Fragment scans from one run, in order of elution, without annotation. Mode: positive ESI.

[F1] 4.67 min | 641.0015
mz,intensity
129.1070,13
136.0759,14
153.0983,12
296.7847,12
377.1600,12
491.5460,11
512.9631,12
536.6035,12
538.0091,12
541.9973,12
562.0102,24
582.0165,19
602.0168,100
603.0244,18

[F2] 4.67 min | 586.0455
mz,intensity
119.0133,11
173.0898,10
204.9736,11
272.1342,9
330.9955,15
431.1981,10
455.9829,18
475.9975,12
493.9949,12
542.0367,10
551.2431,10
558.0113,100
559.0180,14
586.0461,21

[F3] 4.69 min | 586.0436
mz,intensity
203.1195,10
265.9254,10
267.9402,10
270.8818,10
295.1960,10
393.9690,14
446.8954,10
455.9863,26
475.9938,21
554.3230,12
558.0147,100
559.0142,32
560.0566,10
586.0457,53

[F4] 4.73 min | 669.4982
mz,intensity
457.9895,5
460.2212,4
477.9998,4
479.6669,5
525.3817,5
538.0088,4
540.0022,17
558.0068,6
582.0192,12
583.0234,4
602.0188,15
622.0267,100
623.0269,24
624.0095,5

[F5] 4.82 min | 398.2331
mz,intensity
113.9636,14
115.9587,100
116.9618,11
133.9683,45
247.9341,20
254.9242,18
289.9486,12
290.9872,12
295.9753,22
316.9826,25
326.9808,19
331.9495,24
373.9597,16
393.9707,13

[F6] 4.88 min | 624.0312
mz,intensity
331.9528,2
393.9689,3
413.9753,2
415.9707,2
455.9858,3
475.9919,3
477.9876,5
540.0040,14
558.0140,4
622.0284,100
624.0301,3

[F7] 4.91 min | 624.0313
mz,intensity
393.9691,3
413.9752,2
455.9854,2
475.9915,3
477.9873,6
540.0042,14
558.0137,4
622.0289,100
624.0300,2

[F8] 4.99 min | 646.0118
mz,intensity
155.0872,11
225.0146,10
244.9125,11
266.8469,10
311.2222,13
337.8403,10
366.8285,11
383.0935,10
385.9779,11
485.0237,10
518.9549,10
538.1844,12
603.4379,12
644.0107,100

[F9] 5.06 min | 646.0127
mz,intensity
168.9981,12
339.7500,8
341.2172,8
358.7717,8
379.2747,9
413.9517,10
463.9859,8
482.8547,20
539.8456,9
562.7507,10
565.2621,10
582.7151,9
602.0006,8
644.0110,100

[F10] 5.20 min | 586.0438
mz,intensity
125.9906,13
331.9497,10
336.9447,9
342.2461,9
371.9656,9
393.9687,10
413.9744,19
453.9745,9
455.9837,12
475.9931,30
494.0089,10
558.0140,100
559.0123,17
586.0466,58

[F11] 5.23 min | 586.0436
mz,intensity
233.1346,9
251.1294,11
291.1107,9
331.9527,9
332.9006,10
343.9139,11
363.0995,11
393.9685,14
413.9750,20
456.0033,12
475.9890,26
558.0145,100
559.0186,35
586.0385,29

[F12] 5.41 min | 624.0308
mz,intensity
393.9697,3
413.9751,2
455.9848,3
475.9917,3
477.9877,5
540.0038,13
558.0142,5
622.0289,100
624.0309,2

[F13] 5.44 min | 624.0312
mz,intensity
393.9686,3
413.9741,2
415.9695,2
455.9845,2
475.9910,3
477.9877,5
540.0043,13
558.0140,5
622.0287,100
624.0298,3

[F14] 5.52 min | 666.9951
mz,intensity
129.1048,4
151.0174,4
350.9980,4
372.1891,4
386.9469,4
540.0037,13
557.0032,4
558.0081,4
561.9081,4
602.0275,6
622.0253,100
623.0282,15
624.0300,5
625.3123,4

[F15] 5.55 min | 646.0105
mz,intensity
102.0524,10
222.0545,11
258.0016,10
260.1870,13
296.9765,12
331.9002,10
376.1069,10
452.2098,11
467.1639,10
521.5798,11
534.2440,10
552.2891,11
581.8181,12
644.0082,100

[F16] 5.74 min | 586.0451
mz,intensity
129.1003,12
188.0035,11
208.0988,11
246.9105,10
255.9242,10
349.9673,10
393.9724,15
397.9884,10
414.9633,10
455.9893,34
475.9952,26
558.0139,100
559.0202,32
586.0468,45

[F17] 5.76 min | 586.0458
mz,intensity
230.8876,12
237.0994,13
335.1602,12
352.9409,15
393.9641,16
413.9921,14
431.1776,11
455.9819,22
475.9841,25
477.0003,15
493.9878,12
558.0131,100
559.0206,19
586.0446,34

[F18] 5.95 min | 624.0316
mz,intensity
393.9693,3
413.9760,2
455.9857,3
475.9914,3
477.9872,5
540.0040,13
558.0138,4
622.0287,100
624.0316,2

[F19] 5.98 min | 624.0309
mz,intensity
393.9686,3
455.9864,2
475.9913,2
477.9875,5
540.0042,12
558.0143,4
622.0291,100

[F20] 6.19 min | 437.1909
mz,intensity
111.0498,9
151.1005,10
168.0666,10
196.9657,9
199.0243,10
206.9993,12
207.1109,11
223.0095,11
235.0197,11
305.1367,12
327.2274,11
353.0121,10
434.3328,11
437.1927,100

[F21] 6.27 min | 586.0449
mz,intensity
171.0639,9
191.9582,8
248.9105,9
255.0570,9
301.1326,8
351.9556,13
393.9698,10
411.9808,9
414.9832,9
455.9847,13
475.9897,16
558.0121,100
559.0156,18
586.0418,41

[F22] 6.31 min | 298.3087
mz,intensity
102.0916,10
124.8937,10
128.9784,13
143.0855,9
147.1127,9
159.1158,18
161.0599,9
173.1789,10
177.1632,9
186.2205,22
206.1137,10
214.1409,9
241.1631,9
298.3102,100

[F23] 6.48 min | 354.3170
mz,intensity
97.0464,40
99.0614,100
100.0634,20
101.0389,20
111.0628,29
113.0777,61
127.0904,24
129.0726,32
131.0523,19
131.0882,31
141.1083,20
295.2798,23
311.2737,23
313.2890,28

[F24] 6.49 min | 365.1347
mz,intensity
107.0501,10
123.1119,12
149.0260,11
161.1003,11
165.0882,12
240.1455,10
257.2267,10
258.0211,10
258.2318,12
273.1802,10
321.2325,12
327.1916,11
327.2275,24
365.1355,100

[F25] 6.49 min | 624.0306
mz,intensity
393.9691,4
413.9748,2
415.9710,2
455.9841,2
475.9914,2
477.9872,5
540.0039,11
558.0133,3
622.0284,100
624.0298,2

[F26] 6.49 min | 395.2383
mz,intensity
196.0212,13
220.0658,14
235.0990,15
241.0582,12
303.2248,25
347.8178,12
349.2324,100
350.2338,32
351.2032,12
356.1862,13
359.3293,14
379.2359,12
393.2168,12
395.2375,82

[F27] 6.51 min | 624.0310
mz,intensity
393.9690,3
455.9859,2
475.9911,2
477.9874,4
540.0036,11
558.0139,3
622.0284,100

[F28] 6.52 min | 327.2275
mz,intensity
117.0741,8
124.1241,8
131.1251,9
139.1142,9
149.1359,8
153.0518,8
177.0984,8
186.2254,9
189.1665,10
222.0044,9
225.1608,8
285.2766,9
325.2113,62
327.2295,100

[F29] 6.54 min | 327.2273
mz,intensity
121.1003,10
136.1178,11
138.0121,9
147.1151,8
159.1158,9
165.1086,14
173.0978,9
177.1275,9
283.1586,8
284.2032,9
284.3006,8
303.2923,12
325.2092,42
327.2265,100

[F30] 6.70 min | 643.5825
mz,intensity
121.0134,90
137.0086,80
138.0091,36
153.0035,90
155.0195,76
171.0132,83
321.2354,89
327.2301,75
341.2628,28
391.3032,100
392.3111,44
393.3109,29
407.3042,35
643.5800,84

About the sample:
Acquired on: maXis
Run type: blank
Dataset: Cave Bacteria Metabolic Profiling
